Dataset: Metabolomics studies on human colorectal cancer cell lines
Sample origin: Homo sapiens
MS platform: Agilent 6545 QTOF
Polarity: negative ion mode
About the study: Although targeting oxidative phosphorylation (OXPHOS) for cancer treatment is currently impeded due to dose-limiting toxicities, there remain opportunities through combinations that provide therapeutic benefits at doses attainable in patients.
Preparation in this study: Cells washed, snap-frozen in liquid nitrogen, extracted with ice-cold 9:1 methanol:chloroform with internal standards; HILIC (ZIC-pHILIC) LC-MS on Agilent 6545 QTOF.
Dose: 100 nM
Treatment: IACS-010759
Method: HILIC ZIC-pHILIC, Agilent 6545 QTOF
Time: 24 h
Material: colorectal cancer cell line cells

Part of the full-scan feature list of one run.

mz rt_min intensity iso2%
471.942 7.12 1.3e4 -
311.168 7.13 1.6e4 -
249.976 7.14 3.3e5 -
417.096 7.14 2.1e4 -
1169.975 7.15 6.7e4 -
339.924 7.15 2.5e4 -
337.904 7.16 1.0e5 48
337.926 7.16 5.1e4 -
560.873 7.16 5.0e4 44
560.899 7.16 2.6e4 -
353.050 7.18 2.0e5 6
237.124 7.18 1.6e5 -
237.143 7.18 8.0e4 -
297.170 7.18 3.9e4 -
354.072 7.18 2.1e4 -
297.189 7.18 1.9e4 -
127.040 7.18 1.6e4 -
227.129 7.18 1.5e4 -
341.160 7.18 1.3e4 -
190.054 7.20 5.8e4 -
190.070 7.20 3.1e4 -
134.047 7.20 2.5e4 -
178.051 7.20 2.0e4 -
371.060 7.20 1.9e4 -
243.159 7.20 1.8e4 -
121.029 7.20 1.6e4 -
303.144 7.20 1.4e4 -
214.145 7.20 1.4e4 -
188.092 7.20 1.4e4 -
289.130 7.20 1.4e4 -
121.041 7.20 1.3e4 -
171.030 7.20 1.3e4 -
134.061 7.20 1.3e4 -
176.038 7.21 7.8e4 -
186.113 7.21 4.8e4 14
176.054 7.21 3.9e4 -
186.130 7.21 2.5e4 -
173.045 7.21 2.2e4 -
99.009 7.21 1.5e4 -
129.055 7.21 1.2e4 -
435.106 7.41 1.2e4 -
417.096 7.45 1.7e4 -
435.106 7.48 1.3e4 -
133.991 7.68 1.2e4 -
191.082 7.70 1.9e4 -
417.096 7.76 1.8e4 -
168.066 7.84 1.1e4 -
417.095 8.01 1.8e4 -
435.105 8.12 1.5e4 -
252.015 8.41 1.5e4 -
435.084 8.54 2.9e4 -
417.096 8.69 1.9e4 -
187.061 8.72 2.2e4 -
435.106 8.90 1.6e4 -
435.105 9.07 1.5e4 -
281.119 9.35 2.1e4 -
146.082 9.36 2.3e4 -
218.120 9.37 2.7e5 -
437.237 9.37 4.1e4 -
400.055 9.37 1.1e4 14
322.098 9.38 2.1e4 -
437.213 9.39 8.3e4 5
281.099 9.39 4.3e4 -
445.201 9.39 1.4e4 -
218.103 9.40 7.0e5 -
61.989 9.40 4.9e4 -
322.077 9.40 4.0e4 -
61.999 9.40 2.8e4 -
128.021 9.42 2.3e4 -
435.106 9.44 1.4e4 -
88.040 9.46 1.9e4 -
219.125 9.48 2.6e4 -
86.000 9.52 1.8e4 -
82.954 9.71 1.3e4 -
164.002 9.75 1.3e4 -
417.096 9.83 1.7e4 -
435.106 9.89 1.4e4 -
166.018 10.01 1.5e4 -
190.072 10.10 1.6e4 -
417.096 10.11 1.7e4 -
181.050 10.14 3.2e4 -
435.106 10.15 1.3e4 -
181.066 10.25 1.6e4 -
435.105 10.59 1.1e4 -
417.096 10.60 1.5e4 -
160.077 10.78 1.7e4 -
160.061 10.79 3.7e4 -
417.096 10.91 1.6e4 -
89.024 10.97 1.5e5 -
351.132 10.98 2.1e4 -
270.975 10.99 1.3e4 -
89.036 11.00 7.7e4 -
164.072 11.02 2.2e5 -
187.042 11.02 2.1e5 2
187.058 11.02 1.1e5 -
186.046 11.02 5.6e4 -
186.062 11.02 2.8e4 -
115.021 11.02 1.6e4 -
164.087 11.03 1.1e5 -
165.075 11.05 2.5e4 -
146.045 11.16 2.3e4 -
417.096 11.19 1.6e4 -
417.096 11.37 1.5e4 -
983.999 11.46 3.1e4 -
187.042 11.48 1.9e4 -
417.096 11.65 1.4e4 -
217.083 11.73 4.5e4 -
217.100 11.76 2.3e4 -
130.100 11.85 9.2e4 -
136.107 11.85 3.3e4 -
136.121 11.85 1.5e4 -
130.087 11.87 1.8e5 1
279.059 11.88 1.7e4 -
128.035 11.90 1.0e6 -
128.049 11.90 3.9e5 -
155.010 11.90 1.8e4 -
111.020 11.91 1.8e4 -
302.000 12.04 2.8e4 -
302.020 12.04 1.4e4 -
126.905 12.22 2.2e4 -
126.919 12.22 1.1e4 -
417.095 12.27 1.5e4 -
187.072 12.32 2.2e4 -
187.089 12.32 1.1e4 -
131.091 12.44 1.3e4 -
192.033 12.45 2.5e4 -
192.049 12.46 1.1e4 -
130.087 12.47 1.9e5 -
130.100 12.48 9.2e4 -
116.035 12.52 3.7e4 -
116.048 12.52 1.7e4 -
74.035 12.53 1.4e4 -
146.046 12.54 4.3e5 -
74.025 12.56 3.0e4 -
146.061 12.57 2.3e5 1
147.049 12.57 2.8e4 -
98.025 12.58 2.2e4 -
84.046 12.58 1.4e4 -
320.011 12.59 1.1e4 -
417.096 12.82 1.5e4 -
322.009 12.88 1.3e4 -
148.044 12.89 8.6e4 -
148.059 12.89 4.1e4 7
157.065 12.90 1.3e4 -
203.082 12.97 4.9e4 -
157.050 12.97 2.6e4 -
127.091 12.97 1.3e4 -
171.081 12.98 8.5e4 -
127.076 12.98 2.7e4 -
171.066 12.99 1.7e5 -
203.100 13.00 2.5e4 -
128.021 13.00 1.3e4 -
192.033 13.15 2.5e4 -
192.050 13.17 1.2e4 -
157.025 13.19 2.2e4 -
151.026 13.23 2.6e4 -
151.041 13.27 1.6e4 -
417.096 13.38 1.3e4 -
179.035 13.47 2.6e4 -
179.051 13.47 1.4e4 -
122.085 14.06 2.3e4 -
122.098 14.06 1.1e4 -
116.072 14.08 1.3e5 1
116.085 14.08 6.6e4 -
212.023 14.22 1.1e4 -
205.081 14.26 1.1e4 -
251.101 14.35 1.4e4 -
114.056 14.39 2.1e5 -
114.070 14.40 1.0e5 -
417.096 14.43 1.2e4 -
111.020 14.57 2.3e4 -
287.072 14.57 1.9e4 -
287.052 14.60 3.9e4 -
135.030 14.61 2.4e5 -
135.044 14.61 1.2e5 2
129.019 14.62 2.9e4 -
85.030 14.65 1.5e4 -
136.033 14.67 1.2e4 -
239.003 14.69 1.8e4 -
129.034 14.70 1.3e4 -
383.122 14.83 1.9e4 -
202.048 14.83 1.2e4 -
180.067 14.85 2.3e5 -
180.082 14.86 1.1e5 1
167.021 14.88 4.1e4 -
245.062 14.89 4.6e4 -
354.031 14.89 3.2e4 11
354.053 14.89 1.6e4 -
245.043 14.90 9.2e4 -
167.037 14.92 2.1e4 -
71.014 14.92 1.4e4 -
115.004 14.95 4.8e4 -
115.016 15.02 2.3e4 -
173.957 15.14 1.4e4 -
352.098 15.21 1.2e4 -
313.930 15.22 1.1e4 -
352.076 15.25 2.5e4 -
154.962 15.28 2.6e4 -
136.937 15.30 1.7e4 -
172.958 15.31 1.2e5 -
154.947 15.31 5.1e4 -
172.973 15.32 6.4e4 -
165.055 15.33 1.2e4 -
165.040 15.34 2.7e4 -
172.830 15.55 1.4e4 -
168.836 15.56 1.1e4 -
215.032 15.57 1.0e5 -
179.055 15.57 1.4e4 -
215.049 15.58 4.8e4 -
308.097 15.59 1.5e4 -
217.029 15.60 3.4e4 -
288.908 15.64 2.2e4 -
208.950 15.65 6.2e4 -
170.833 15.65 1.7e4 -
766.105 15.65 1.6e4 -
210.931 15.66 5.3e4 -
417.095 15.68 1.4e4 -
190.014 15.69 1.2e4 -
208.934 15.71 1.3e5 -
286.911 15.71 4.3e4 -
210.948 15.72 2.7e4 -
286.931 15.72 2.2e4 -
955.969 15.73 1.1e5 -
258.921 15.73 1.1e4 -
435.083 15.74 2.1e4 -
209.934 15.74 1.4e4 -
252.014 15.75 1.6e4 -
80.928 15.77 1.1e4 -
957.966 15.78 3.5e4 -
417.095 15.78 1.5e4 -
80.917 15.80 2.5e4 -
346.055 15.81 8.2e4 -
78.919 15.81 2.0e4 -
346.870 15.83 2.1e4 -
348.868 15.86 1.5e4 -
217.047 15.90 2.9e4 -
291.065 15.90 1.8e4 7
219.045 15.93 1.1e4 -
223.068 15.94 1.1e5 -
223.086 15.94 5.7e4 -
225.065 15.94 4.2e4 -
225.083 15.94 2.2e4 -
369.041 15.94 1.4e4 -
217.066 15.95 1.5e4 -
195.051 15.99 1.1e4 -
540.052 16.03 3.1e4 -
662.101 16.05 3.8e4 -
187.091 16.05 3.4e4 -
187.108 16.05 1.7e4 -
249.027 16.07 4.4e5 -
232.924 16.11 5.7e4 -
417.095 16.17 1.3e4 -
232.943 16.19 2.7e4 -
172.973 16.20 7.9e4 -
174.957 16.20 1.4e4 -
313.930 16.20 1.3e4 -
292.891 16.21 1.4e4 -
136.937 16.22 2.2e4 -
173.957 16.22 1.7e4 -
172.958 16.23 1.7e5 -
171.007 16.23 1.8e4 -
249.995 16.26 5.8e4 -
154.962 16.26 3.9e4 -
154.947 16.27 6.8e4 -
292.015 16.31 3.6e4 10
173.045 16.31 1.2e4 -
215.032 16.34 2.4e4 42
337.904 16.34 2.3e4 46
292.036 16.34 1.9e4 -
337.925 16.34 1.1e4 -
113.024 16.34 1.1e4 -
218.066 16.36 4.0e4 -
74.025 16.36 2.4e4 -
89.025 16.36 1.5e4 -
118.051 16.37 3.4e5 -
118.064 16.37 1.7e5 -
298.134 16.37 5.6e4 4
215.050 16.37 1.3e4 -
298.115 16.38 1.1e5 4
121.029 16.38 6.9e4 -
61.989 16.38 4.0e4 -
121.043 16.38 3.5e4 -
61.999 16.38 2.0e4 -
179.056 16.38 1.6e4 -
74.035 16.38 1.3e4 -
165.019 16.39 1.3e5 2
165.035 16.39 6.5e4 -
218.083 16.39 1.8e4 -
560.897 16.39 1.5e4 -
560.872 16.45 2.9e4 -
679.104 16.46 1.4e4 -
361.006 16.46 1.3e4 -
350.039 16.46 1.1e4 -
562.872 16.47 1.3e4 -
435.082 16.48 1.4e4 -
161.045 16.49 1.8e4 -
188.056 16.51 1.2e5 2
188.072 16.51 6.2e4 -
231.062 16.51 1.9e4 -
657.122 16.52 1.8e4 -
273.092 16.54 1.1e4 -
635.141 16.55 4.8e4 -
367.127 16.55 2.0e4 -
260.088 16.55 1.1e4 -
304.060 16.56 2.9e4 -
298.134 16.56 2.6e4 -
328.078 16.56 2.2e4 -
308.078 16.57 1.5e5 2
328.057 16.57 4.4e4 7
305.044 16.57 1.8e4 -
304.081 16.57 1.4e4 -
228.098 16.57 1.4e4 -
307.098 16.60 2.1e5 -
613.160 16.60 6.7e4 14
288.065 16.60 1.8e4 -
306.076 16.61 4.1e6 -
272.107 16.61 4.4e4 -
143.046 16.61 2.6e4 -
143.061 16.61 1.4e4 -
305.063 16.61 1.2e4 -
272.088 16.62 8.5e4 -
254.077 16.67 1.2e4 -
162.023 16.72 1.1e4 -
88.041 16.74 3.5e4 -
298.134 16.74 1.6e4 -
367.105 16.76 6.0e4 -
88.052 16.76 1.7e4 -
366.108 16.76 1.4e4 -
367.127 16.79 3.0e4 -
71.014 16.79 2.5e4 -
175.024 16.79 2.1e4 -
71.024 16.80 1.2e4 -
195.050 16.82 1.1e4 -
115.004 16.83 1.3e4 -
244.078 16.84 1.5e4 -
96.982 16.87 5.2e4 -
244.058 16.87 3.2e4 -
78.970 16.87 2.9e4 -
122.985 16.87 1.7e4 -
96.970 16.88 1.0e5 -
367.127 16.88 1.9e4 -
182.058 16.89 3.4e4 -
95.962 16.90 2.5e4 -
95.978 16.90 1.5e4 -
182.074 16.90 1.5e4 -
167.037 16.91 1.1e4 -
78.960 16.92 5.5e4 -
326.108 16.93 3.1e4 -
326.129 16.93 1.9e4 -
177.040 16.93 1.9e4 -
147.064 16.98 5.8e4 -
146.046 17.01 2.6e6 1
146.075 17.01 3.5e5 -
315.080 17.02 2.3e4 -
128.035 17.05 1.4e5 -
102.069 17.05 1.1e5 -
102.056 17.06 2.2e5 1
315.100 17.06 1.4e4 -
168.028 17.07 1.2e4 -
128.049 17.08 7.4e4 11
174.040 17.10 5.9e4 -
174.057 17.13 2.8e4 -
314.096 17.13 1.6e4 -
426.020 17.20 4.8e4 -
426.043 17.24 2.4e4 -
161.045 17.25 1.3e4 -
145.061 17.26 9.9e5 -
145.076 17.26 3.9e5 -
325.124 17.26 7.2e4 -
127.051 17.26 5.6e4 -
325.145 17.26 3.6e4 -
127.065 17.26 2.7e4 -
313.112 17.26 1.7e4 -
167.044 17.26 1.6e4 -
319.026 17.31 1.4e4 12
292.058 17.34 1.6e4 -
132.030 17.36 3.4e4 -
132.045 17.36 1.7e4 -
124.007 17.37 1.0e6 2
124.021 17.37 3.9e5 5
79.969 17.37 3.3e4 -
304.070 17.37 2.3e4 -
304.089 17.37 1.2e4 -
79.958 17.38 7.0e4 -
271.003 17.44 1.3e4 -
126.004 17.45 3.5e4 -
375.949 17.47 1.1e4 -
606.074 17.51 6.4e4 -
607.077 17.55 1.3e4 -
628.055 17.55 1.1e4 -
117.033 17.72 1.3e4 -
214.048 17.75 1.6e4 -
147.030 17.77 3.3e4 -
147.044 17.77 1.6e4 -
117.019 17.78 2.7e4 -
60.994 17.80 1.2e4 -
228.931 17.87 1.1e4 -
188.939 17.95 1.4e4 -
74.025 17.97 1.2e4 -
294.903 18.00 1.3e4 -
